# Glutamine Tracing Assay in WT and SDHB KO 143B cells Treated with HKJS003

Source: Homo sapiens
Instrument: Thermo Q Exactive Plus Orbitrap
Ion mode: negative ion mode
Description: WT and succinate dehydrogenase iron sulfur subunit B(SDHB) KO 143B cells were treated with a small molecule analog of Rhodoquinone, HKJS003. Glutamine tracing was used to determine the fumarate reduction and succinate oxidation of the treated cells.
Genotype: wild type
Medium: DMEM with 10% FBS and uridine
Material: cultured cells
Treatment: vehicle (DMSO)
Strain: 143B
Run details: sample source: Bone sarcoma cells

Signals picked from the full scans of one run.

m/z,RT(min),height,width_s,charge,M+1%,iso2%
244.084,2.61,1.4e5,3,-,-,-
253.084,2.61,1.3e5,13,-,-,-
269.116,2.61,1.2e5,10,-,-,-
246.100,2.61,1.1e5,10,-,-,-
249.089,2.61,1.1e5,19,-,-,-
267.100,2.61,1.1e5,16,-,-,-
264.100,2.61,1.0e5,25,-,-,-
259.095,2.61,1.0e5,13,-,-,-
257.079,2.61,9.5e4,4,-,-,-
268.096,2.61,9.4e4,12,-,-,-
282.111,2.61,9.2e4,14,-,-,-
241.121,2.61,9.1e4,10,-,-,-
281.116,2.61,9.0e4,13,-,-,-
172.991,2.61,8.6e4,6,-,-,-
258.100,2.61,7.8e4,13,-,-,-
156.066,2.61,7.5e4,35,-,-,-
240.100,2.61,7.5e4,14,-,-,-
221.104,2.61,7.5e4,4,-,-,-
235.074,2.61,7.1e4,9,-,-,-
254.105,2.61,7.0e4,10,-,-,-
179.071,2.64,6.9e4,10,-,-,-
106.048,2.66,1.3e5,13,-,-,-
111.044,2.66,1.0e5,35,-,-,-
117.928,2.66,1.0e5,25,-,-,-
117.019,2.69,3.2e5,6,-,-,-
106.036,2.69,1.6e5,26,-,-,-
180.041,2.69,1.2e5,4,-,-,-
106.037,2.69,1.1e5,7,-,-,-
199.081,2.69,9.4e4,7,-,-,-
132.029,2.69,8.9e4,7,-,-,-
140.034,2.69,8.2e4,25,-,-,-
134.006,2.69,7.7e4,13,-,-,-
215.105,2.69,7.2e4,7,-,-,-
134.894,2.69,6.8e4,23,-,-,-
102.018,2.71,7.0e4,12,-,-,-
96.976,2.71,6.9e4,13,-,-,-
192.066,2.73,4.7e5,29,-,-,-
172.957,2.73,8.4e4,25,-,-,-
97.028,2.73,8.3e4,16,-,-,-
371.060,2.76,2.5e5,14,-,-,-
